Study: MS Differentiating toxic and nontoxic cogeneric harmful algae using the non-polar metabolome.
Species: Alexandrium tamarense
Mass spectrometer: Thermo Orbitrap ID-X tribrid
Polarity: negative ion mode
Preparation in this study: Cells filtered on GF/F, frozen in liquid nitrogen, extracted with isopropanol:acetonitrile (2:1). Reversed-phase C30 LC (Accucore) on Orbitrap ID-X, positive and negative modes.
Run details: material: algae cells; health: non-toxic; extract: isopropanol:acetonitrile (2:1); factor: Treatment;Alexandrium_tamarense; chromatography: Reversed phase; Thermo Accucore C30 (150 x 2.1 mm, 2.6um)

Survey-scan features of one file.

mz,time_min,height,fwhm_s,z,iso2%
777.251,3.49,1.1e5,6,-,-
1850.840,3.49,1.0e5,4,-,-
173.435,3.50,2.9e5,6,-,-
763.465,3.50,1.5e5,6,1,-
854.600,3.50,1.1e5,3,-,-
772.559,3.50,9.8e4,5,-,-
1538.052,3.50,8.6e4,5,-,-
753.984,3.50,8.3e4,5,-,-
865.408,3.51,3.7e5,5,1,-
836.573,3.51,3.5e5,7,-,-
809.490,3.51,2.6e5,5,1,-
1600.045,3.51,2.3e5,3,1,82
793.475,3.51,2.1e5,4,1,-
835.477,3.51,1.6e5,6,-,-
975.533,3.51,1.6e5,4,-,-
811.465,3.51,1.5e5,5,-,-
812.485,3.51,1.4e5,6,-,-
705.471,3.51,1.3e5,3,-,-
730.475,3.52,3.8e5,4,1,-
1553.956,3.52,2.6e5,6,1,-
1632.070,3.52,1.9e5,5,1,-
600.466,3.52,1.1e5,4,-,-
1366.976,3.53,3.1e5,4,1,60
717.495,3.53,2.7e5,7,-,-
999.498,3.53,2.4e5,4,1,-
225.008,3.53,2.2e5,5,-,-
1237.778,3.53,1.5e5,3,1,-
763.501,3.53,1.2e5,4,-,-
805.503,3.53,1.1e5,4,-,-
877.580,3.53,2.0e5,4,1,-
794.506,3.54,4.6e5,4,1,-
957.580,3.54,3.3e5,4,1,23
933.539,3.54,2.1e5,3,1,-
666.495,3.55,2.5e5,8,1,-
639.438,3.55,2.2e5,3,1,-
625.422,3.55,1.7e5,3,-,-
1506.109,3.55,8.6e4,3,-,-
839.532,3.56,3.9e5,6,1,-
894.588,3.56,3.5e5,5,1,31
1495.061,3.56,1.1e5,4,1,49
1651.118,3.56,7.9e4,4,1,77
972.604,3.57,4.6e5,5,1,16
1981.268,3.57,1.0e5,3,1,-
467.422,3.57,9.3e4,6,-,-
764.545,3.58,1.2e5,3,-,-
739.500,3.58,8.3e4,7,1,-
1634.192,3.59,4.3e5,4,1,53
933.580,3.59,1.8e5,4,1,25
313.079,3.59,1.3e5,3,-,-
1504.152,3.59,9.1e4,2,1,-
819.582,3.60,3.9e5,2,1,-
805.559,3.60,3.2e5,4,1,17
842.562,3.60,1.5e5,5,1,-
916.594,3.60,1.3e5,3,-,-
766.524,3.60,1.0e5,6,1,-
1741.138,3.61,1.5e5,3,1,87
731.487,3.62,3.7e5,5,1,-
743.487,3.62,2.2e5,4,1,-
1629.129,3.62,1.7e5,3,1,64
1499.087,3.62,9.8e4,2,1,-
1725.199,3.62,9.3e4,5,1,65
930.632,3.62,8.8e4,4,-,-
1611.094,3.62,8.1e4,3,1,-
905.544,3.63,3.1e5,6,1,-
864.546,3.64,2.2e5,7,-,-
1606.032,3.64,1.3e5,4,1,54
697.449,3.64,1.2e5,6,-,-
1764.046,3.64,9.6e4,3,1,-
759.482,3.65,3.8e5,4,1,25
883.488,3.65,3.3e5,3,1,19
804.584,3.65,2.2e5,4,1,-
910.536,3.65,1.6e5,4,1,-
1590.093,3.65,1.5e5,3,1,55
902.587,3.65,1.5e5,5,1,-
786.501,3.65,1.2e5,2,-,-
1748.106,3.65,1.2e5,4,1,72
494.340,3.65,8.8e4,3,-,-
619.020,3.65,8.7e4,12,-,-
1494.024,3.65,8.4e4,2,1,-
513.020,3.65,8.1e4,7,-,-
949.506,3.65,2.8e5,4,1,14
801.516,3.65,2.2e5,4,1,-
786.529,3.65,2.0e5,5,1,-
1259.701,3.65,1.9e5,5,1,-
660.461,3.65,1.4e5,5,1,-
291.008,3.65,1.3e5,18,-,-
951.599,3.65,1.2e5,3,1,-
1617.140,3.65,9.8e4,3,1,-
789.531,3.65,9.1e4,6,-,-
1633.080,3.65,8.7e4,3,1,-
1521.072,3.65,8.6e4,5,1,-
1051.490,3.65,8.3e4,3,1,-
1732.167,3.65,8.0e4,2,1,-
1017.577,3.66,4.8e5,4,1,23
821.554,3.66,2.8e5,4,1,-
433.263,3.66,1.5e5,4,-,-
806.542,3.67,4.3e5,6,1,18
664.516,3.67,2.5e5,6,-,-
986.505,3.67,2.0e5,5,1,-
662.500,3.67,1.8e5,4,1,-
679.458,3.67,1.4e5,3,-,-
696.542,3.67,1.2e5,4,1,-
259.002,3.67,1.1e5,14,-,-
933.567,3.68,3.4e5,4,1,22
958.611,3.68,1.6e5,6,1,-
722.469,3.68,1.5e5,3,-,-
231.932,3.68,1.4e5,5,-,-
647.453,3.68,1.4e5,4,-,-
999.498,3.68,1.3e5,7,1,-
487.020,3.68,1.2e5,16,-,-
862.567,3.68,1.2e5,4,-,-
308.998,3.68,1.1e5,16,-,-
897.643,3.68,1.0e5,4,-,-
481.013,3.68,9.9e4,8,-,-
537.018,3.68,9.2e4,12,-,-
351.008,3.68,8.5e4,7,-,-
877.513,3.68,8.3e4,6,-,-
867.530,3.69,4.9e5,4,1,-
299.099,3.69,4.6e5,7,-,-
1361.918,3.69,2.5e5,4,1,50
633.429,3.69,2.0e5,4,1,-
1093.303,3.69,1.5e5,3,-,-
173.435,3.69,1.3e5,7,-,-
735.465,3.69,1.2e5,3,-,-
323.013,3.69,1.2e5,14,-,-
949.534,3.69,1.1e5,9,1,-
455.014,3.69,1.1e5,20,-,-
907.591,3.69,8.9e4,4,-,-
1218.746,3.69,8.4e4,3,-,-
385.010,3.69,8.0e4,11,-,-
451.002,3.69,8.0e4,14,-,-
1001.555,3.69,7.8e4,4,-,-
693.429,3.70,4.5e5,4,1,30
913.498,3.70,3.4e5,3,1,24
293.176,3.70,3.0e5,7,1,-
795.527,3.70,2.2e5,3,-,-
701.500,3.70,2.0e5,13,1,-
983.596,3.70,1.9e5,4,1,-
1029.509,3.70,1.7e5,8,1,-
665.519,3.70,1.3e5,6,-,-
455.422,3.70,1.2e5,4,-,-
811.498,3.70,1.2e5,5,1,-
915.557,3.70,1.1e5,4,-,-
465.018,3.70,8.3e4,19,-,-
353.004,3.70,8.0e4,13,-,-
595.021,3.70,7.9e4,11,-,-
577.031,3.70,7.8e4,8,-,-
823.569,3.71,3.9e5,7,1,12
345.104,3.71,2.2e5,7,-,-
845.542,3.71,1.3e5,3,1,-
720.448,3.71,1.3e5,4,1,-
968.684,3.71,1.1e5,7,1,-
583.038,3.71,1.0e5,14,-,-
1032.564,3.71,9.8e4,6,-,-
973.570,3.71,9.4e4,11,1,-
405.071,3.71,9.2e4,8,-,-
351.008,3.71,9.0e4,7,-,-
814.456,3.71,8.1e4,4,-,-
415.021,3.71,7.8e4,8,-,-
401.005,3.71,7.7e4,10,-,-
863.601,3.72,4.0e5,5,1,-
815.453,3.72,3.4e5,4,1,-
686.477,3.72,2.5e5,6,1,-
695.526,3.72,2.5e5,3,1,-
806.498,3.72,2.4e5,6,1,-
159.975,3.72,1.5e5,7,-,-
469.030,3.72,1.1e5,16,-,-
788.532,3.72,1.0e5,5,-,-
479.090,3.72,7.9e4,8,-,-
1161.636,3.73,1.8e5,4,1,-
608.246,3.73,1.1e5,4,-,-
497.025,3.73,8.5e4,11,-,-
405.017,3.74,1.1e5,16,-,-
1081.501,3.74,9.9e4,2,-,-
1307.639,3.74,9.8e4,4,-,-
174.956,3.74,8.1e4,11,-,-
341.145,3.74,7.9e4,8,-,-
565.360,3.74,7.8e4,2,-,-
320.998,3.74,7.8e4,12,-,-
842.579,3.75,2.2e5,5,1,-
861.499,3.75,2.2e5,4,1,-
1031.561,3.75,1.5e5,6,-,-
373.010,3.75,1.5e5,9,-,-
781.504,3.75,8.5e4,5,-,-
368.999,3.75,7.9e4,7,-,-
887.514,3.76,4.2e5,4,1,-
906.632,3.76,3.2e5,4,1,17
816.519,3.76,2.6e5,4,1,-
882.610,3.76,2.1e5,4,1,-
789.516,3.76,2.1e5,4,1,-
809.498,3.76,1.2e5,3,-,-
933.505,3.76,1.2e5,3,-,-
391.001,3.76,1.0e5,19,-,-
688.516,3.76,9.9e4,3,-,-
715.500,3.76,9.4e4,4,-,-
419.032,3.76,9.2e4,13,-,-
748.498,3.77,3.8e5,3,1,-
1071.633,3.77,3.0e5,4,1,19
794.488,3.77,2.2e5,2,-,-
635.453,3.77,2.1e5,4,1,-
963.550,3.77,1.9e5,4,1,-
727.500,3.77,1.5e5,4,1,-
837.585,3.77,1.3e5,3,1,-
767.453,3.77,1.3e5,2,-,-
896.575,3.77,1.2e5,3,-,-
670.482,3.77,1.2e5,2,1,-
1027.583,3.77,1.2e5,2,-,-
634.505,3.77,9.4e4,4,-,-
905.544,3.77,2.9e5,5,1,-
655.458,3.77,2.4e5,3,-,-
698.468,3.77,1.8e5,2,-,-
765.516,3.77,1.5e5,5,1,-
815.532,3.77,1.4e5,4,1,65
1165.636,3.77,1.2e5,2,-,-
606.474,3.77,1.1e5,3,-,-
437.023,3.77,1.1e5,13,-,-
875.562,3.77,9.8e4,2,-,-
505.011,3.77,9.2e4,11,-,-
649.422,3.77,8.6e4,5,-,-
821.591,3.77,8.4e4,4,1,-
832.595,3.78,1.1e5,4,1,-
273.017,3.78,8.0e4,10,-,-
1455.056,3.79,1.0e5,2,-,-
830.535,3.79,1.0e5,4,1,-
705.489,3.80,1.1e5,4,-,-
837.568,3.81,1.4e5,7,-,-
1714.187,3.81,1.1e5,7,-,-
837.652,3.83,1.4e5,6,-,-
719.495,3.84,4.0e5,6,1,13
1897.246,3.84,2.1e5,6,1,52
784.563,3.84,1.4e5,6,-,-
851.624,3.84,1.3e5,6,-,-
852.638,3.84,8.4e4,5,-,-
785.563,3.85,1.9e5,3,-,-
784.574,3.86,2.7e5,5,1,18
720.490,3.86,2.5e5,4,-,-
1679.194,3.86,2.4e5,4,1,59
716.488,3.86,8.5e4,3,-,-
1519.093,3.86,7.7e4,6,1,-
719.487,3.87,4.7e5,5,1,-
173.435,3.87,1.7e5,4,-,-
846.529,3.87,1.4e5,4,1,-
1712.179,3.87,1.0e5,7,1,-
1544.161,3.88,1.1e5,4,1,-
836.574,3.88,9.2e4,8,-,-
847.521,3.88,9.1e4,4,-,-
1505.071,3.89,4.5e5,3,1,55
914.589,3.89,1.3e5,9,-,-
985.506,3.90,1.3e5,6,-,-
793.559,3.90,1.1e5,3,-,-
705.474,3.91,3.3e5,2,1,-
972.627,3.91,3.2e5,4,1,22
837.585,3.91,2.1e5,3,1,-
745.511,3.91,2.0e5,3,1,48
1552.070,3.91,1.6e5,3,1,51
875.562,3.91,1.2e5,4,1,-
748.484,3.91,7.8e4,3,-,-
669.450,3.92,5.2e5,11,1,11
585.328,3.92,4.2e5,6,1,-
811.475,3.92,2.9e5,3,1,-
749.480,3.92,2.5e5,4,1,-
631.334,3.92,1.7e5,5,1,-
772.558,3.93,4.1e5,4,1,-
1615.129,3.93,3.0e5,4,1,75
1487.982,3.93,1.9e5,3,1,37
793.514,3.94,1.9e5,2,1,-
1624.115,3.94,1.7e5,3,1,49
861.517,3.94,1.3e5,4,1,-
586.483,3.94,9.8e4,4,-,-
746.467,3.94,8.9e4,3,-,-
862.627,3.94,8.6e4,3,1,-
563.015,3.94,8.5e4,7,-,-
736.493,3.94,7.8e4,3,-,-
158.975,3.95,3.5e5,4,-,-
843.412,3.95,2.3e5,3,1,-
173.435,3.95,1.3e5,10,-,-
969.520,3.95,1.1e5,3,-,-
1582.009,3.95,9.4e4,3,1,-
915.457,3.96,5.1e5,4,1,26
929.525,3.96,4.8e5,3,1,16
878.528,3.96,3.0e5,3,1,-
1013.514,3.96,2.4e5,4,1,-
871.558,3.96,2.3e5,4,1,-
1433.002,3.96,2.0e5,3,1,39
975.515,3.96,2.0e5,2,1,-
1459.018,3.96,1.3e5,2,-,-
674.476,3.96,1.1e5,6,1,-
1681.993,3.96,1.1e5,3,1,85
861.534,3.96,9.5e4,3,-,-
449.006,3.96,8.0e4,6,-,-
1780.146,3.97,2.7e5,3,1,78
765.483,3.97,2.5e5,2,1,-
863.530,3.97,2.4e5,4,1,-
996.658,3.97,2.4e5,5,1,36
1654.054,3.97,2.3e5,4,1,63
887.534,3.97,8.7e4,4,1,-
231.932,3.98,1.8e5,6,-,-
772.514,3.98,1.8e5,4,1,-
597.452,3.98,1.5e5,5,1,-
1123.664,3.98,1.3e5,5,1,-
1167.927,3.98,1.1e5,3,1,-
800.569,3.98,1.0e5,5,-,-
913.499,3.98,9.1e4,3,-,-
191.020,3.98,8.3e4,4,-,-
1567.093,3.99,2.5e5,3,1,68
786.530,3.99,1.1e5,6,1,-
951.507,3.99,9.6e4,6,1,-
481.013,3.99,9.1e4,15,-,-
750.552,4.00,1.1e5,3,1,-
821.542,4.01,4.6e5,3,1,-
784.574,4.01,2.6e5,4,1,-
883.848,4.01,1.6e5,3,1,-
712.492,4.01,1.1e5,4,1,-
835.605,4.01,1.1e5,4,1,-
717.495,4.01,9.8e4,3,-,-
715.500,4.01,9.7e4,4,-,-
864.546,4.01,7.8e4,3,1,-
949.570,4.01,2.8e5,3,1,19
648.453,4.01,1.4e5,4,-,-
486.428,4.01,1.2e5,6,1,-
850.568,4.01,9.4e4,4,1,-
917.544,4.01,8.6e4,7,1,-
909.580,4.01,8.0e4,4,-,-
935.555,4.01,7.8e4,5,-,-
969.524,4.02,3.3e5,8,1,-
719.466,4.02,2.0e5,12,-,-
1638.130,4.02,1.4e5,4,1,64
700.492,4.02,1.4e5,6,-,-
699.465,4.02,1.3e5,4,1,-
914.598,4.02,1.2e5,4,1,-
687.557,4.02,1.1e5,3,-,-
537.426,4.03,3.7e5,3,1,-
761.498,4.03,1.6e5,5,1,-
717.437,4.03,1.0e5,4,-,-
1548.119,4.03,9.7e4,3,1,-
351.008,4.03,8.8e4,7,-,-
194.989,4.03,8.3e4,13,-,-
1080.933,4.04,2.6e5,4,1,-
1173.762,4.04,1.2e5,3,1,-
1621.187,4.04,1.1e5,4,1,93
798.574,4.05,3.4e5,6,1,17
839.514,4.05,2.4e5,4,1,-
885.504,4.05,1.3e5,4,-,-
1547.089,4.05,8.3e4,3,-,-
1644.189,4.06,4.0e5,4,1,57
1712.188,4.06,1.8e5,4,1,81
1479.092,4.06,1.3e5,3,1,54
724.480,4.07,1.4e5,5,1,-
1003.583,4.08,1.9e5,6,1,-
745.481,4.08,1.7e5,9,1,-
1221.783,4.08,1.7e5,4,1,30
933.539,4.08,1.4e5,9,1,-
957.565,4.08,1.2e5,7,-,-
925.567,4.08,1.1e5,4,1,-
1617.114,4.08,9.2e4,3,1,-
1175.777,4.08,8.5e4,4,1,-
549.527,4.09,1.3e5,4,-,-
561.419,4.09,9.1e4,4,-,-
269.002,4.09,8.1e4,14,-,-
1030.522,4.10,1.8e5,5,1,28
701.500,4.10,1.7e5,4,1,-
882.559,4.10,1.5e5,4,1,-
1015.529,4.11,2.1e5,4,1,-
873.537,4.11,1.8e5,4,1,-
861.502,4.12,4.0e5,4,1,11
774.500,4.12,3.4e5,3,-,-
721.460,4.12,2.8e5,4,1,33
845.467,4.12,2.3e5,6,1,24
958.511,4.12,1.7e5,7,-,-
1009.591,4.12,1.2e5,3,1,-
929.489,4.12,9.7e4,2,-,-
720.469,4.12,9.5e4,12,-,-
218.989,4.12,7.9e4,17,-,-
748.479,4.12,7.9e4,3,-,-
170.833,4.12,7.8e4,2,-,-
527.412,4.13,2.3e5,4,1,-
645.450,4.13,1.9e5,13,1,-
750.496,4.13,1.8e5,3,1,-
495.454,4.13,1.5e5,5,1,-
935.555,4.13,1.4e5,4,1,-
1018.584,4.13,8.8e4,4,1,-
156.981,4.13,8.1e4,10,-,-
417.017,4.13,8.0e4,22,-,-
767.532,4.13,2.0e5,4,1,-
893.545,4.13,1.4e5,4,-,-
968.511,4.13,1.3e5,6,-,-
760.522,4.13,1.2e5,7,-,-
938.531,4.13,1.0e5,5,1,-
200.859,4.13,8.2e4,7,-,-
733.502,4.14,3.6e5,5,1,-
1571.054,4.14,1.1e5,3,1,-
1009.556,4.14,1.1e5,4,1,-
1460.049,4.14,9.2e4,3,1,-
999.534,4.15,2.3e5,6,1,-
632.489,4.15,2.0e5,5,1,-
600.499,4.15,8.7e4,8,-,-
333.018,4.15,7.7e4,13,-,-
812.509,4.16,3.5e5,5,1,30
889.549,4.16,3.3e5,5,1,22
759.518,4.16,2.8e5,7,-,-
